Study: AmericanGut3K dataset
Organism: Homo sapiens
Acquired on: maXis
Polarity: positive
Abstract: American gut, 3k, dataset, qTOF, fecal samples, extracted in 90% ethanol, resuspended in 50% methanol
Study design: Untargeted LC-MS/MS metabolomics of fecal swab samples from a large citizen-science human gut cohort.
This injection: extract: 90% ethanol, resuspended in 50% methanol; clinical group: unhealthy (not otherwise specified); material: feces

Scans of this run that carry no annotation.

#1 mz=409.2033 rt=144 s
mz,intensity
163.026,3
189.007,4
193.054,3
200.177,3
222.090,5
251.091,4
308.029,3
312.860,4
321.122,6
340.226,3
365.155,6
391.194,62
392.197,9
409.207,100

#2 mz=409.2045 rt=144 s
mz,intensity
133.092,2
175.026,2
207.057,2
225.061,2
233.974,2
313.007,2
334.869,2
337.353,2
363.111,2
365.148,5
391.195,18
392.188,2
407.181,6
409.204,100

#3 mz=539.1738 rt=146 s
mz,intensity
89.065,4
204.993,4
219.879,4
243.119,5
256.981,4
419.224,10
427.717,4
435.221,4
439.212,8
439.254,7
497.575,5
518.143,4
535.747,4
539.173,100

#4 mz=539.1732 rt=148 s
mz,intensity
195.122,12
199.110,9
277.871,8
317.107,7
420.231,7
437.234,8
437.998,7
439.243,7
445.834,7
459.798,8
476.899,8
503.074,8
537.205,10
539.171,100

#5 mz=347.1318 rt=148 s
mz,intensity
88.049,3
133.100,3
135.009,4
185.052,4
245.876,3
278.745,4
282.069,4
302.044,3
303.110,9
323.084,3
329.200,3
336.086,5
345.162,5
347.133,100

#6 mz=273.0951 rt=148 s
mz,intensity
108.047,13
118.022,5
149.943,5
156.012,45
157.017,10
159.011,8
174.074,8
227.773,6
228.220,5
245.049,8
255.215,7
271.035,13
271.122,5
273.095,100

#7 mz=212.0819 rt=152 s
mz,intensity
100.990,4
110.976,5
125.984,4
139.053,5
154.011,7
154.989,4
155.048,6
161.067,22
174.072,8
183.080,28
190.067,5
195.117,5
207.054,6
212.082,100

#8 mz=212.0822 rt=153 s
mz,intensity
94.033,7
146.041,6
148.055,4
153.092,5
161.066,13
170.941,4
172.913,7
173.925,6
174.073,7
177.064,6
182.060,4
183.080,51
195.122,7
212.082,100

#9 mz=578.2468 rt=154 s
mz,intensity
157.970,7
193.087,6
239.088,8
240.809,8
241.105,10
251.086,7
284.151,6
290.089,7
443.115,7
481.263,100
482.266,15
495.250,7
555.575,9
575.231,11

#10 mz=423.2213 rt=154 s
mz,intensity
83.046,4
132.091,4
221.073,5
254.025,4
317.093,4
319.172,4
328.930,6
334.243,5
352.185,4
380.050,4
391.194,18
395.100,5
421.168,100
423.223,89

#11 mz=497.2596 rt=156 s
mz,intensity
133.113,5
176.100,5
277.014,5
277.101,13
363.104,7
409.175,7
438.233,5
453.201,50
454.196,7
479.042,5
479.249,18
480.241,6
495.242,14
497.256,100

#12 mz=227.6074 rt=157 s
mz,intensity
119.002,8
139.053,13
143.003,7
145.020,29
161.067,81
163.029,46
181.041,13
183.079,53
184.084,7
189.047,18
196.088,10
205.093,100
207.055,38
225.068,20

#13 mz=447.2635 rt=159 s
mz,intensity
87.045,7
89.061,19
103.040,38
133.087,21
147.067,8
175.099,7
177.114,14
191.091,7
221.138,7
235.118,6
393.211,12
429.233,100
430.238,17
447.265,9

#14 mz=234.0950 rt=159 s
mz,intensity
116.965,9
139.049,19
148.059,10
159.049,9
161.066,37
179.086,14
183.076,28
191.061,12
196.081,10
205.091,26
207.055,19
210.953,9
219.755,10
234.097,100

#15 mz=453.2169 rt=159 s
mz,intensity
393.210,12
394.213,2
451.216,100
453.221,7

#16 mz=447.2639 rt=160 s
mz,intensity
87.046,13
89.060,33
103.040,32
133.086,29
134.090,8
147.068,9
177.113,13
221.138,8
235.119,10
383.228,10
393.210,8
429.233,100
430.239,27
447.261,11

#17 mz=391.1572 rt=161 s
mz,intensity
187.023,1
207.040,1
211.025,1
249.103,1
261.138,2
277.753,1
289.010,1
319.136,20
324.984,1
339.705,2
349.076,1
357.095,1
372.232,2
391.156,100

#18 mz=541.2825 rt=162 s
mz,intensity
143.006,6
207.051,8
251.081,6
332.029,6
380.656,6
391.178,6
453.196,6
481.273,6
497.231,65
498.233,27
523.273,28
539.227,10
539.272,14
541.283,100

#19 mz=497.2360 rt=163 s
mz,intensity
451.213,1
495.242,100
497.237,53

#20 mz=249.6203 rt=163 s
mz,intensity
126.044,6
145.018,20
161.066,30
163.028,22
174.075,6
181.040,7
183.077,16
189.044,43
196.089,7
205.092,31
207.055,46
225.067,8
227.106,100
233.072,35

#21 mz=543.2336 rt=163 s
mz,intensity
163.027,9
189.042,4
207.054,9
233.068,6
234.072,4
251.083,7
277.096,18
377.021,4
453.201,6
497.227,100
498.229,31
523.283,16
541.282,57
543.230,4

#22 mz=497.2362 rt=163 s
mz,intensity
437.234,8
495.241,100
497.239,26

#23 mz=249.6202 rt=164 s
mz,intensity
145.020,14
161.069,33
162.070,7
163.028,42
183.078,32
189.044,21
196.087,12
205.087,25
207.053,55
218.105,7
225.065,12
227.105,100
228.112,10
233.070,64

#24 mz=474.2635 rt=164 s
mz,intensity
87.045,4
89.061,34
103.041,5
133.087,42
175.097,2
177.113,19
221.139,7
265.165,3
309.191,3
327.201,2
371.227,2
415.257,3
459.280,100
460.284,14

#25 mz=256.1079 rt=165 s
mz,intensity
139.055,23
147.036,13
161.066,40
177.060,13
182.057,15
183.080,36
189.044,12
196.091,12
205.090,16
219.879,11
227.108,19
237.951,13
239.149,19
256.110,100

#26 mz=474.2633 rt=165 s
mz,intensity
89.060,42
103.040,16
131.072,3
133.087,47
147.065,3
177.113,24
191.093,3
207.124,3
221.138,8
265.168,4
371.230,3
415.256,4
459.281,100
460.283,14

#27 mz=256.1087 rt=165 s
mz,intensity
130.990,6
139.051,6
139.125,9
152.059,5
159.076,7
161.067,12
168.053,6
176.108,6
177.051,6
192.924,5
205.089,12
232.918,8
252.013,7
256.107,100

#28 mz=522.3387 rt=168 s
mz,intensity
87.045,3
89.061,39
133.087,45
134.091,3
177.113,24
221.139,7
265.166,4
309.190,4
459.278,3
503.307,100
504.310,23
505.312,5
520.333,86
522.337,4

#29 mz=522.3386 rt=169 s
mz,intensity
87.045,3
89.061,41
133.087,45
134.090,3
177.113,23
221.139,7
265.165,5
309.192,3
459.282,3
503.307,100
504.310,22
505.312,6
520.333,89
522.340,6

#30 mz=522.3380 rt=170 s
mz,intensity
89.061,39
133.087,43
134.089,3
177.113,19
221.140,6
265.165,4
309.192,3
415.255,3
459.281,3
503.307,100
504.310,23
505.310,5
520.333,84
522.339,5
